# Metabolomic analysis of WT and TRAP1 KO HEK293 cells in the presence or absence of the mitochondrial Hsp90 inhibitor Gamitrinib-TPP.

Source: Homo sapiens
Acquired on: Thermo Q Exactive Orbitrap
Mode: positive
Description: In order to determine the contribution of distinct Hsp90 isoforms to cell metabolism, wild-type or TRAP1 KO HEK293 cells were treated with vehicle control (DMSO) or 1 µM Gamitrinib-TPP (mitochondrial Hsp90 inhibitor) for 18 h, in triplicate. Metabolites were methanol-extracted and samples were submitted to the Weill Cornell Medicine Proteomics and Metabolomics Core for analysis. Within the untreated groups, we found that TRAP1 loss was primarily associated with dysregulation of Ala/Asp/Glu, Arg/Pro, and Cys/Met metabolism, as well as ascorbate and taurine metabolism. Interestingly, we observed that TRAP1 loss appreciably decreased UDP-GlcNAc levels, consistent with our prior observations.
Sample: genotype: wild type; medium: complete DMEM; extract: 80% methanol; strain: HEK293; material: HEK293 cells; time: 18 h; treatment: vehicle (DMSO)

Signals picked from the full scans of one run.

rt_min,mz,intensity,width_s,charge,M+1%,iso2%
9.83,148.097,9.8e4,17,-,-,-
9.83,233.107,4.3e4,14,-,-,-
9.83,371.113,2.4e4,12,-,-,-
9.83,230.113,2.3e4,9,-,-,-
9.83,339.060,2.1e4,18,-,-,-
9.83,169.058,2.0e4,13,-,-,-
9.83,234.108,1.9e4,13,-,-,-
9.85,190.107,4.1e4,18,-,-,-
9.85,174.087,3.2e4,15,-,-,-
9.85,162.076,3.1e4,25,-,-,-
9.85,113.035,2.4e4,13,-,-,-
9.85,225.022,2.2e4,17,-,-,-
9.85,204.994,2.1e4,29,-,-,-
9.87,210.017,1.1e5,14,-,-,-
9.87,247.140,1.1e5,14,1,13,-
9.87,149.027,5.1e4,12,-,-,-
9.87,100.039,3.5e4,46,-,-,-
9.87,286.045,1.8e4,19,-,-,-
9.89,204.009,7.4e4,12,-,-,-
9.89,193.095,6.4e4,14,-,-,-
9.89,263.073,4.1e4,15,-,-,-
9.89,261.121,2.8e4,13,-,-,-
9.89,236.073,2.5e4,14,-,-,-
9.89,161.092,2.5e4,18,-,-,-
9.89,261.144,2.4e4,21,-,-,-
9.89,266.172,2.3e4,17,-,-,-
9.89,216.066,2.1e4,9,-,-,-
9.89,174.112,1.8e4,38,-,-,-
9.89,306.030,1.6e4,10,-,-,-
9.91,229.118,1.5e5,15,1,11,8
9.91,290.160,3.6e4,13,-,-,-
9.91,193.002,1.9e4,43,-,-,-
9.91,323.001,1.8e4,15,-,-,-
9.91,162.951,1.8e4,40,-,-,-
9.91,323.040,1.8e4,17,-,-,-
9.91,209.069,1.7e4,11,-,-,-
9.93,80.948,8.3e4,44,-,-,-
9.93,224.059,7.0e4,13,-,-,-
9.93,168.123,2.4e4,47,-,-,-
9.93,207.088,2.3e4,23,-,-,-
9.93,290.075,1.9e4,10,-,-,-
9.93,186.112,1.8e4,44,-,-,-
9.93,186.034,1.8e4,25,-,-,-
9.93,365.105,1.7e4,11,-,-,-
9.95,285.043,1.2e5,23,-,-,-
9.95,219.026,8.2e4,18,-,-,-
9.95,307.026,8.0e4,15,-,-,-
9.95,393.297,7.0e4,20,1,23,-
9.95,235.080,6.2e4,19,-,-,-
9.95,406.985,5.0e4,15,-,-,-
9.95,147.022,4.5e4,10,-,-,-
9.95,82.945,3.0e4,47,-,-,-
9.95,401.214,2.8e4,14,-,-,-
9.95,405.199,2.3e4,19,-,-,-
9.95,188.176,2.3e4,48,-,-,-
9.95,183.975,2.2e4,44,-,-,-
9.95,495.074,1.9e4,14,-,-,-
9.95,177.069,1.9e4,5,-,-,-
9.95,323.011,1.8e4,18,-,-,-
9.95,308.091,1.6e4,26,-,-,-
9.97,279.039,1.4e5,23,1,13,-
9.97,213.098,9.2e4,13,-,-,-
9.97,164.930,7.5e4,30,-,-,-
9.97,459.102,3.9e4,20,-,-,-
9.97,175.119,3.8e4,23,-,-,-
9.97,144.065,3.5e4,40,-,-,-
9.97,520.984,3.4e4,16,-,-,-
9.97,225.034,3.1e4,19,-,-,-
9.97,361.041,2.9e4,21,-,-,-
9.97,113.046,2.7e4,9,-,-,-
9.97,125.107,2.6e4,53,-,-,-
9.97,96.922,2.2e4,45,-,-,-
9.97,268.022,1.7e4,6,-,-,-
10.00,320.065,1.3e5,23,1,13,-
10.00,72.055,7.4e4,5,-,-,-
10.00,233.063,6.9e4,10,-,-,-
10.00,301.021,5.5e4,20,-,-,-
10.00,424.996,5.4e4,17,-,-,-
10.00,187.180,2.9e4,77,-,-,-
10.00,204.098,2.7e4,6,-,-,-
10.00,251.031,2.6e4,15,-,-,-
10.00,198.089,2.6e4,10,-,-,-
10.00,172.097,2.6e4,49,-,-,-
10.00,164.107,2.4e4,7,-,-,-
10.00,117.102,2.3e4,158,-,-,-
10.02,383.115,1.3e5,12,-,-,-
10.02,176.029,9.5e4,9,-,-,-
10.02,252.144,5.1e4,27,-,-,-
10.02,275.134,4.7e4,10,-,-,-
10.02,198.097,3.8e4,37,-,-,-
10.02,304.087,3.5e4,21,-,-,-
10.04,87.079,1.2e5,7,-,-,-
10.04,210.054,1.1e5,17,-,-,-
10.04,146.092,7.0e4,54,-,-,-
10.04,138.055,5.3e4,18,-,-,-
10.04,198.711,4.6e4,4,-,-,-
10.04,260.171,4.1e4,8,-,-,-
10.04,410.107,4.1e4,7,-,-,-
10.04,327.008,3.8e4,7,-,-,-
10.04,394.130,3.5e4,10,-,-,-
